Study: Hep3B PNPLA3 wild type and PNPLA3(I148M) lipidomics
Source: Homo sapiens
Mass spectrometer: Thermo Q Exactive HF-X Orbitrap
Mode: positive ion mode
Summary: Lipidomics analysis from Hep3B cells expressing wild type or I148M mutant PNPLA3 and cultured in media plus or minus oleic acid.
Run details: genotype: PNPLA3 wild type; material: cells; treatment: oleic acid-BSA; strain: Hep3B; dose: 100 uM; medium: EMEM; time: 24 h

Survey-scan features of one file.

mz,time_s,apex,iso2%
657.5924,528,5.8e6,-
736.4904,528,5.1e6,11
637.6239,528,1.4e6,12
639.5819,528,1.4e6,13
798.5653,528,1.3e6,-
1022.6619,528,7.9e5,24
674.6192,529,8.5e5,-
597.4873,530,7.9e5,-
874.5429,530,7.0e5,24
800.5194,532,3.6e6,16
854.5689,533,1.6e6,-
781.5465,533,1.4e6,-
738.5289,533,1.0e6,-
285.2421,533,8.4e5,-
712.5267,535,9.1e5,-
728.5216,535,5.2e6,-
750.5639,535,2.5e6,-
865.4958,535,1.6e6,15
824.5791,535,1.4e6,-
860.6096,535,6.1e5,-
803.5212,536,4.2e6,6
702.5060,536,3.4e6,-
1659.0843,536,1.8e6,68
859.4823,536,1.5e6,20
883.5326,536,1.1e6,-
649.5186,536,1.1e6,-
722.5326,536,1.1e6,-
1496.0683,536,1.0e6,40
866.5896,536,9.2e5,-
1664.0379,536,7.5e5,52
865.5691,536,6.0e5,-
900.5589,537,3.5e6,18
623.5027,537,2.6e6,11
878.5688,537,1.5e6,23
894.5846,537,5.7e5,-
697.5249,538,7.1e6,10
729.5261,538,2.2e6,-
713.4979,538,8.3e5,-
726.5060,538,6.7e5,-
490.4614,538,5.8e5,-
782.4963,540,1.6e6,17
530.4541,540,6.4e5,-
679.5760,544,8.1e5,-
640.5849,544,5.6e5,-
657.5923,545,4.3e6,-
769.4989,545,1.7e6,12
674.6197,545,7.4e5,-
312.2612,546,1.1e6,-
772.5483,546,5.7e5,-
808.5119,547,1.7e6,18
639.5822,547,1.2e6,-
659.6000,548,6.5e5,-
777.5816,549,5.7e5,-
706.4798,550,1.6e6,14
700.4884,551,5.4e6,-
684.6113,551,1.3e6,-
1153.7193,551,1.1e6,23
637.6243,551,1.0e6,-
690.5052,551,9.6e5,-
864.5744,552,9.6e5,-
739.5138,552,7.6e5,-
716.4627,552,7.4e5,-
311.2577,554,5.8e6,-
747.5165,554,3.6e6,12
814.5587,555,5.0e6,-
683.6084,555,2.4e6,-
361.2733,555,2.0e6,-
797.5314,555,1.4e6,-
707.0204,555,7.4e5,-
696.1602,555,6.5e5,-
819.5135,555,6.7e5,-
854.5687,557,4.5e6,18
781.5294,558,5.6e5,-
659.5124,559,8.4e5,-
766.5376,560,5.2e6,-
823.5464,561,1.6e6,-
845.5297,561,8.7e5,-
1010.6620,561,7.2e5,-
271.1513,561,6.4e5,-
663.6395,561,5.8e5,-
840.5739,562,5.5e6,15
387.2889,562,2.7e6,-
634.4796,563,6.3e5,-
337.2733,565,6.2e6,-
826.5346,565,4.4e6,17
900.5593,565,4.0e6,-
773.5312,565,3.5e6,12
623.5024,565,2.6e6,-
784.4871,565,1.2e6,-
621.4862,565,1.1e6,-
883.5329,565,1.0e6,-
724.4912,565,6.2e5,-
905.5147,565,6.0e5,-
716.5210,566,2.0e6,-
795.5144,566,1.7e6,-
363.2889,567,8.4e5,-
812.5226,567,7.8e5,41
880.5851,568,1.6e6,20
816.5736,568,1.3e6,-
727.5708,568,1.3e6,-
874.5568,568,1.2e6,-
214.4692,568,6.1e5,-
792.5539,569,5.7e6,-
776.5187,569,3.0e6,-
742.4772,569,2.0e6,17
698.5562,569,6.4e5,-
662.4749,570,1.8e6,-
710.0226,570,1.0e6,-
699.0847,570,9.8e5,-
902.8150,570,6.7e5,-
1408.0362,570,6.4e5,-
748.5531,571,1.9e6,-
757.5478,571,1.2e6,-
704.6172,571,7.7e5,-
862.4771,571,6.1e5,-
728.5774,571,5.6e5,-
682.4805,572,1.2e6,-
794.4918,572,8.8e5,-
705.4528,572,7.2e5,-
926.5741,573,4.5e6,19
649.5180,573,3.2e6,-
909.5465,573,1.3e6,-
931.5275,573,6.5e5,-
749.5590,574,8.3e5,-
750.5067,574,2.1e6,-
608.4641,575,1.1e6,-
708.4799,575,6.6e5,-
677.5588,576,4.5e6,-
830.4974,576,1.2e6,-
623.5018,576,1.1e6,-
700.5266,576,1.1e6,-
566.4183,576,8.1e5,-
712.4905,577,5.9e6,14
742.5374,579,1.7e6,-
704.4491,579,8.6e5,-
752.5799,579,5.8e5,-
830.5688,580,7.4e6,17
856.5106,582,1.1e6,-
925.2686,582,9.2e5,43
924.2692,582,8.0e5,-
724.7959,583,1.2e6,-
726.5433,583,1.2e6,-
743.5405,583,8.0e5,-
888.4956,583,6.0e5,-
768.4927,583,2.1e6,-
214.4721,583,7.7e5,-
725.7899,583,6.4e5,-
730.6560,583,6.3e5,-
736.5464,584,7.0e5,-
798.5629,584,6.1e5,-
721.5859,585,1.2e6,-
775.5767,585,9.7e5,-
730.4389,585,8.1e5,-
708.5544,585,6.4e5,-
859.5327,586,6.6e6,17
1227.7565,586,3.0e6,31
881.5150,586,2.3e6,-
1040.6735,586,1.1e6,-
769.4969,586,1.1e6,-
818.5076,586,1.0e6,-
766.5951,586,8.5e5,-
1468.0369,586,6.3e5,-
788.5218,587,3.7e6,14
1244.7821,587,1.4e6,33
1510.0822,587,7.0e5,-
802.5349,588,7.4e6,-
325.2734,588,2.0e6,-
778.5596,588,1.8e6,-
597.4877,588,1.5e6,-
1249.7378,588,1.5e6,-
760.4869,588,1.2e6,-
761.5331,588,9.0e5,-
780.6377,588,8.2e5,-
712.5132,588,5.7e5,-
711.5405,589,8.0e6,12
688.4910,589,3.6e6,13
523.4719,589,1.2e6,-
750.5631,589,1.1e6,32
676.5258,589,8.1e5,-
826.5926,589,7.0e5,-
1419.0911,589,5.6e5,-
816.5736,590,3.0e6,-
363.2888,590,1.5e6,-
1460.0669,590,9.9e5,-
799.5480,590,9.7e5,-
1511.0853,590,7.2e5,-
840.5738,591,6.5e6,16
730.5973,591,1.6e6,-
1575.0987,591,5.9e5,-
856.5846,592,5.2e6,18
387.2889,592,2.7e6,-
823.5493,592,1.5e6,-
929.5115,592,8.3e5,-
1666.0994,592,6.6e5,-
845.5300,592,6.0e5,-
907.5301,592,5.7e6,18
852.5592,592,5.1e6,20
1615.0807,592,1.4e6,44
838.5571,592,1.3e6,-
923.4961,592,1.2e6,-
1787.1178,593,2.4e6,67
1770.0902,593,7.7e5,79
1574.1006,593,6.3e5,-
1792.0768,594,5.7e5,-
549.4873,596,7.9e6,9
786.6004,596,6.2e6,-
774.5715,596,2.7e6,-
369.3511,596,2.4e6,-
776.5787,596,2.3e6,-
800.5846,596,1.5e6,-
747.5649,596,7.1e5,-
700.6049,596,6.7e5,-
282.2788,596,6.3e5,-
792.5531,597,7.0e6,-
756.4756,598,1.0e6,-
911.5655,598,6.5e5,-
928.5912,599,2.4e6,-
651.5347,599,1.7e6,-
806.4952,599,1.5e6,-
721.5021,599,1.2e6,-
720.4947,599,1.0e6,-
719.5701,600,2.7e6,-
723.6006,600,1.9e6,-
536.5033,600,6.6e5,-
778.5352,600,6.7e6,-
861.5475,603,8.9e5,-
750.5073,604,4.8e6,-
601.5182,604,2.7e6,11
878.5746,604,2.5e6,23
764.5472,605,2.7e6,-
832.5109,605,2.3e6,-
738.5319,605,1.8e6,-
575.5031,606,7.5e6,-
818.5688,606,5.7e6,15
715.5739,606,4.7e6,-
1510.0823,606,7.1e5,-
818.5086,607,4.6e6,20
774.2180,607,2.7e6,-
786.9677,607,2.6e6,-
787.9830,607,1.2e6,-
775.2084,607,1.2e6,-
1590.0735,607,9.2e5,64
722.5696,607,7.3e5,-
882.5989,608,1.7e6,-
214.4705,608,1.3e6,-
780.1570,608,8.8e5,-
1560.1010,609,3.0e6,52
781.6241,609,1.7e6,-
791.5424,609,1.0e6,-
870.5226,609,9.3e5,-
780.9494,609,8.8e5,-
780.1406,609,8.0e5,-
938.5097,609,7.7e5,-
410.2554,609,7.4e5,-
409.7536,609,7.3e5,-
786.5609,609,7.3e5,-
1582.0841,609,6.5e5,-
734.5697,609,6.0e5,-
1041.7028,609,4.0e6,-
824.5916,609,3.0e6,-
803.0369,609,1.0e6,-
1511.0856,609,7.4e5,-
836.5442,610,4.5e6,14
1006.6687,610,1.8e6,34
780.6869,610,8.5e5,-
780.6192,611,3.2e6,-
1046.6582,611,3.1e6,-
520.5083,611,1.9e6,-
264.2683,611,6.3e5,-
850.6047,612,1.3e6,-
557.4437,612,5.9e5,-
776.5211,613,6.1e6,-
814.5606,613,2.3e6,25
1586.1147,614,2.7e6,45
844.5260,614,2.1e6,29
747.5171,614,1.3e6,-
214.4670,614,1.3e6,-
1612.1294,614,7.7e5,-
824.5432,614,7.4e5,-
1537.1025,614,7.1e5,-
1589.1269,615,5.7e5,-
786.5293,616,4.4e6,-
1518.0534,616,2.6e6,-
1476.0051,616,2.4e6,38
702.5348,616,1.4e6,-
813.3050,616,1.2e6,-
799.9166,616,1.2e6,-
524.5037,616,1.1e6,-
665.5309,616,1.1e6,-
752.5588,616,1.0e6,-
1566.0560,616,8.1e5,-
800.9073,616,6.6e5,-
782.4749,616,6.5e5,-
201.6384,616,6.0e5,-
1544.0692,617,3.4e6,55
760.4862,617,3.0e6,-
570.5469,617,2.9e6,-
842.5890,617,2.6e6,25
847.6014,617,1.9e6,-
840.5751,617,1.9e6,-
389.3046,617,1.3e6,-
790.5326,617,1.2e6,-
676.4906,617,1.0e6,-
825.5612,617,7.0e5,-
732.6744,617,6.5e5,-
367.3204,618,1.4e6,-
341.3050,618,8.9e5,-
823.5495,618,5.6e5,-
385.2732,618,1.3e6,-
1495.0583,618,8.1e5,-
849.5626,618,8.0e5,-
1457.0401,618,6.7e5,-
675.5435,618,5.6e5,-
1502.0204,619,3.2e6,64
866.5895,619,2.5e6,-
1570.0832,620,2.9e6,-
664.5266,620,2.8e6,-
666.6024,620,6.2e5,-
1513.0458,621,2.0e6,58
1482.0519,621,1.7e6,-
1520.0754,621,1.4e6,-
802.4735,621,1.1e6,-
1550.0240,621,1.1e6,-
1494.0571,621,9.5e5,-
1522.0742,621,8.5e5,-
749.5322,622,7.2e6,11
878.5737,622,2.9e6,-
861.5467,622,1.1e6,-
577.5144,622,8.2e5,-
786.5002,623,7.0e6,14
601.5184,623,4.7e6,-
771.5147,623,1.5e6,-
758.3819,623,1.5e6,-
1547.0819,623,9.5e5,-
759.3725,623,7.2e5,-
771.7531,623,6.5e5,-
574.4459,623,6.0e5,-
770.7361,624,1.6e6,-
1521.0703,624,1.5e6,-
727.6702,624,9.8e5,-
1539.0626,625,6.1e6,49
738.5440,625,6.0e5,-
702.6508,625,7.3e6,-
822.5272,625,2.6e6,-
790.5604,625,1.4e6,-
1649.0649,625,9.3e5,-
492.4770,626,4.3e6,-
885.5480,626,3.7e6,-
510.4877,626,3.4e6,-
691.5742,626,1.8e6,-
384.3255,626,8.7e5,-
1493.0778,626,8.7e5,-
1561.0436,626,7.8e5,-
369.3510,626,6.7e5,-
729.6610,627,5.1e6,8
707.6055,627,3.8e6,-
726.5061,627,3.7e6,-
532.4700,627,1.4e6,-
702.5068,627,1.2e6,-
520.5082,627,9.7e5,-
1555.0922,627,9.3e5,-
386.3413,627,8.7e5,-
1508.0695,627,6.7e5,-
709.6909,627,6.6e5,-
724.6038,627,6.2e5,-
1678.1179,627,6.1e5,-
929.5946,627,6.0e5,-
728.6751,627,5.8e5,-
862.6245,628,5.1e6,17
887.5627,628,3.5e6,-
715.5095,628,2.0e6,-
799.5344,628,1.9e6,-
813.4966,628,1.9e6,-
734.5671,628,1.3e6,-
884.6074,628,1.2e6,-
647.6454,628,1.0e6,-
1050.6935,628,9.1e5,-
858.5990,628,8.9e5,-
743.6764,628,7.4e5,-
607.3904,628,6.7e5,-
573.4877,628,5.9e5,-
819.5107,629,1.3e6,-
1582.1126,629,1.2e6,-
1558.1111,629,1.1e6,-
909.5443,629,9.4e5,-
722.5686,629,9.1e5,-
816.5490,629,6.8e5,-
1531.0944,630,1.2e6,87
1505.0789,630,8.4e5,-
589.5189,630,6.5e5,-
651.5350,630,6.2e5,-
1572.0693,631,1.9e6,48
1519.0941,631,1.3e6,-
868.6056,631,1.2e6,-
928.5916,631,1.0e6,-
728.5200,631,6.1e5,-
603.5341,632,6.2e6,-
755.5567,632,2.6e6,-
750.5650,632,2.4e6,-
1550.0887,632,2.2e6,-
